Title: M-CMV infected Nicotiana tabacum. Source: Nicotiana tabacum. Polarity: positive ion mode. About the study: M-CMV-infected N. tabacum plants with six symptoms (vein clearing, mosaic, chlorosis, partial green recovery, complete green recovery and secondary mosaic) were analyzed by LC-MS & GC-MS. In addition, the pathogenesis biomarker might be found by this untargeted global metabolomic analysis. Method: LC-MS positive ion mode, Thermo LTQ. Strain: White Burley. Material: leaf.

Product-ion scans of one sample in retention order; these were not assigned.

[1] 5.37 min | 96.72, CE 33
67.99:1 96.99:100

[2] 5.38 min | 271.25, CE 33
119.07:17 121.10:14 133.02:18 135.08:19 147.14:39 149.22:20 159.00:25 160.95:35 163.18:25 173.17:33 175.19:24 177.18:20 187.16:47 189.11:20 201.09:58 215.21:100 229.12:39 253.18:14

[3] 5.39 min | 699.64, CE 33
365.24:6 421.38:3 537.43:100 538.45:27

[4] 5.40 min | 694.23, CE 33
243.45:6 335.46:10 353.41:35 451.53:7 467.54:12 469.46:13 483.58:13 496.92:7 497.55:46 499.36:14 514.48:8 515.28:14 593.68:6 659.54:22 663.21:13 663.83:100 674.63:6 677.60:8

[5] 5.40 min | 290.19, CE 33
94.90:3 133.09:4 134.94:6 147.00:3 161.02:4 163.19:3 165.12:3 179.23:4 201.26:4 203.16:3 215.12:6 231.21:34 232.23:4 233.20:3 245.24:9 271.37:100 272.35:17 273.23:11

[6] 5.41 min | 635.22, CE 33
329.34:100 616.64:4 617.72:3

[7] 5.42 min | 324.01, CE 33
99.94:15 112.94:5 207.34:5 221.12:8 243.69:8 253.21:6 255.15:4 263.29:9 279.45:5 286.09:12 287.36:14 288.36:17 291.28:28 292.14:6 304.62:12 305.39:29 306.37:100 307.30:17

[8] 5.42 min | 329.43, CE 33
177.29:2 237.14:4 243.69:3 282.38:3 284.29:4 287.19:4 296.91:8 311.29:100 312.33:20

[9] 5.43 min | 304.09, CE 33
110.91:2 199.04:23 286.03:10 286.86:100

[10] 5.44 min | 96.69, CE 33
55.01:1 96.96:100

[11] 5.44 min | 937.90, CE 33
497.55:5 519.45:6 659.62:50 660.66:15 681.60:100 682.56:29 775.74:10 776.70:3

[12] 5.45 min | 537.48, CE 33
185.00:29 203.18:94 259.14:100 260.12:5 281.05:46 282.03:7 298.53:18 299.25:15 300.70:5 375.42:80 376.40:20 429.37:22 430.50:9 503.22:34 504.20:11 505.22:11 519.01:83 520.08:42

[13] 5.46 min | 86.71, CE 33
85.91:7 86.99:100

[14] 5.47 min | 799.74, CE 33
519.55:100 520.66:31 521.55:99 522.58:24

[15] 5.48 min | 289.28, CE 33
123.07:3 133.04:5 135.10:5 149.15:3 161.15:5 163.21:3 165.11:3 177.04:3 179.13:4 187.22:3 201.20:4 205.15:4 215.20:9 229.28:4 231.23:21 233.33:3 245.31:9 271.19:100

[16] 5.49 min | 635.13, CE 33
329.38:100

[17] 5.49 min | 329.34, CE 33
144.22:2 201.43:4 214.37:3 216.34:2 227.06:2 237.15:7 253.33:3 267.39:2 282.36:36 283.29:6 296.42:2 297.43:4 301.52:3 310.41:36 311.26:100 312.36:17

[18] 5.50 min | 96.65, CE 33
95.92:100 96.95:14

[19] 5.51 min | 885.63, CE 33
283.07:4 547.49:52 548.48:13 575.46:3 579.48:5 607.47:100 608.55:23 857.76:16 858.88:7

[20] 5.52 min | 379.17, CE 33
250.20:100 361.35:19 361.97:91

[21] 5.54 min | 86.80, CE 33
85.93:7 86.90:100

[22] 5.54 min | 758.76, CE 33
281.15:57 298.85:60 340.85:30 342.43:33 355.22:22 405.79:32 429.07:37 478.40:34 481.35:15 496.45:80 502.65:100 503.68:22 509.43:16 519.56:79 520.38:18 704.70:19 740.64:29 741.42:20

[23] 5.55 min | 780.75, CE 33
575.69:3 597.71:25 598.75:11 721.60:100 722.65:32

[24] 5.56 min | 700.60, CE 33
269.34:5 325.14:2 339.57:2 357.33:51 358.31:8 375.16:5 376.01:3 385.34:3 411.66:3 429.41:100 430.47:18 445.13:2 502.28:4 519.76:3 667.63:3 681.34:22 682.91:28 683.57:79

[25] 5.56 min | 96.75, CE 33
95.92:100 97.05:22

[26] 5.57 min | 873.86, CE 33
533.51:46 534.53:19 535.51:4 561.50:2 592.49:13 593.54:100 594.49:40 595.51:8

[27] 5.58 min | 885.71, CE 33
283.20:3 547.50:53 548.49:14 575.57:3 579.51:4 607.48:100 608.49:28 857.81:15 858.85:7

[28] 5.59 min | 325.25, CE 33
100.13:10 152.95:9 165.04:12 176.28:8 177.22:10 221.20:11 261.41:12 268.83:9 278.33:11 279.06:14 280.74:9 292.10:30 293.31:13 297.56:10 305.19:16 306.23:74 307.22:100 308.04:21

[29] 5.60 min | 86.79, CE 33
69.88:1 86.86:100

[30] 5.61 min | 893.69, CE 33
539.39:100 540.41:28 614.63:3 615.43:7

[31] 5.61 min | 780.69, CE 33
497.51:2 525.56:2 597.61:29 598.61:11 721.60:100 722.64:29

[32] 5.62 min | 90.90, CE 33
57.94:1 90.81:100

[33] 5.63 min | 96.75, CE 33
95.90:100 96.94:12

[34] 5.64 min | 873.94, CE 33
533.55:45 534.54:26 535.53:5 561.46:2 592.51:13 593.55:100 594.50:49 595.53:10

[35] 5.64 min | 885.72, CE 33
283.10:6 547.43:53 548.47:16 575.40:3 579.41:5 580.44:2 607.32:100 608.38:25 857.79:14 858.74:7

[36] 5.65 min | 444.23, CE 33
261.27:34 307.04:7 315.43:7 317.15:8 376.94:18 387.34:7 399.67:8 401.39:14 413.34:9 415.40:36 416.41:49 417.34:49 425.45:7 426.93:15 427.56:17 428.51:25 429.31:42 430.41:100

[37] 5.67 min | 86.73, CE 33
85.94:6 86.91:100

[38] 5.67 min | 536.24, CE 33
281.14:91 297.05:2 298.82:32 415.09:4 463.54:3 502.99:72 519.06:100

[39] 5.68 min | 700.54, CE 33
269.11:2 357.24:31 358.36:4 375.24:5 411.46:2 429.39:65 430.44:10 431.19:2 669.57:5 680.74:2 681.45:15 682.83:21 683.54:100

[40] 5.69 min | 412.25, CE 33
283.08:7 338.93:100 394.89:2

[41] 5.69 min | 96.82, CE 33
95.80:100 96.87:22

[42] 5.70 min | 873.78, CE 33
533.55:48 534.51:19 535.55:4 592.69:20 593.62:100 594.56:30 595.49:7

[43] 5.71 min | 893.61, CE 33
539.38:100 540.40:27 614.39:3 615.44:7

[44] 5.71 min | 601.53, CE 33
181.14:3 209.27:5 221.17:23 287.33:5 299.30:4 300.35:3 301.29:7 367.37:4 387.28:3 393.39:9 491.43:24 508.69:4 509.50:21 520.35:8 521.32:3 565.62:8 583.53:100 584.70:6

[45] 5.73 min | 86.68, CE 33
68.98:1 86.84:100

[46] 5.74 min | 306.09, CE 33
111.06:2 123.10:3 173.09:2 179.23:6 205.30:9 215.28:14 229.15:2 231.08:3 233.14:24 261.15:8 263.02:4 271.37:36 273.35:4 286.82:3 287.78:24 289.29:100

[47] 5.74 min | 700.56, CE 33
269.21:2 357.19:28 358.34:4 374.69:2 375.39:2 385.35:2 411.55:3 429.33:47 430.47:10 641.27:2 681.40:11 682.90:19 683.56:100

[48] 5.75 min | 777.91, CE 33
495.54:14 496.66:5 497.56:64 498.55:15 521.49:100 522.54:21 523.53:5

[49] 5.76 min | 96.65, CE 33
95.86:100 96.90:13

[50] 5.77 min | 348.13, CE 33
313.46:2 331.11:100

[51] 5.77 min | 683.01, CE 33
347.27:21 369.41:46 370.50:21 382.99:18 413.40:41 426.45:18 493.57:22 519.81:33 536.87:17 638.92:19 649.62:54 650.90:19 651.65:62 663.38:42 664.35:25 665.47:100 667.90:38 673.06:19

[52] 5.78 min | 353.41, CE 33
217.13:18 226.19:18 243.19:37 264.27:85 270.61:21 280.31:14 302.34:21 304.40:36 306.92:100 335.18:69

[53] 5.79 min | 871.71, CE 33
533.45:65 534.39:20 561.46:2 592.70:29 593.58:100 594.51:29

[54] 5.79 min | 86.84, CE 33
54.96:1 68.99:1 86.83:100

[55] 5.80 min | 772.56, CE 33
313.30:23 337.35:18 459.37:11 465.80:9 493.44:100 494.35:19 515.51:13 519.44:56 520.59:26 575.70:14 577.69:29 578.73:14 599.53:26 600.76:11 711.54:32 712.66:12 753.63:18 754.75:15

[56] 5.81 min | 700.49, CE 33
357.38:12 429.29:21 430.35:5 681.56:8 682.87:16 683.51:100

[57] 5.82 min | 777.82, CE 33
497.49:50 498.58:10 521.51:100 522.51:22 595.53:3 719.56:8

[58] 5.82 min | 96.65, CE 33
95.92:100 96.98:18

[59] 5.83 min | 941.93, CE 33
347.18:2 405.36:3 497.47:8 498.59:2 523.45:6 659.61:100 660.59:31 685.57:92 686.54:27 779.71:12 780.89:5

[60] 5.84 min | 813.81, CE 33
519.49:100 520.41:22 535.54:62 536.46:13 703.63:5 725.67:3

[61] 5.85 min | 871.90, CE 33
533.46:61 534.40:17 561.51:2 592.65:24 593.52:100 594.48:29

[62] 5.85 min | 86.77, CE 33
54.96:1 68.96:1 86.85:100

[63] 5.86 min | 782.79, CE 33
497.51:64 498.53:100 499.51:18 502.55:7 505.33:4 509.52:10 519.65:9 520.59:6 523.52:35 524.55:70 525.43:14 526.59:4 601.52:4 721.50:15 722.65:4 735.38:4 746.91:5 765.23:4

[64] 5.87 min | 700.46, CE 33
357.42:13 375.14:2 413.11:2 429.35:22 430.52:4 681.42:10 682.84:19 683.49:100

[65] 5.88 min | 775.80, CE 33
313.40:4 339.30:3 493.46:14 495.39:100 496.51:20 521.52:35 522.58:10 523.51:6 595.09:3

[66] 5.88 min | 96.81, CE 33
95.83:100 96.86:23

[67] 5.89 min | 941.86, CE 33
347.24:2 405.25:4 497.50:5 523.60:5 659.60:81 660.56:21 685.54:100 686.58:29 779.88:9 780.82:4

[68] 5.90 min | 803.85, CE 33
521.53:100 522.67:29 523.52:82 524.47:23 745.46:5

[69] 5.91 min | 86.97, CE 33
55.00:1 68.94:1 86.86:100

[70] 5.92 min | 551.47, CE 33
175.12:26 183.10:17 197.35:18 209.28:19 211.02:14 223.11:23 265.28:23 283.24:13 345.28:31 349.31:17 359.50:15 411.51:23 429.61:27 443.37:13 453.62:14 459.59:21 495.41:50 533.45:100

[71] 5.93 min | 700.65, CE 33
357.35:3 429.41:5 683.44:100

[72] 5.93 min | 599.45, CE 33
191.10:19 209.15:15 221.16:20 223.16:26 251.27:15 265.30:15 277.40:13 289.27:18 343.41:13 349.25:12 411.54:33 427.46:14 429.43:25 509.43:14 531.64:21 549.49:100 567.53:98 581.39:82

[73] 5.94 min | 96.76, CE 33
95.91:100 96.99:22

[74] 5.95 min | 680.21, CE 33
211.08:2 367.05:2 423.30:29 424.41:5 491.54:21 492.48:7 505.48:29 506.57:10 519.67:2 607.72:3 645.82:2 647.66:4 648.66:4 661.49:7 663.45:100
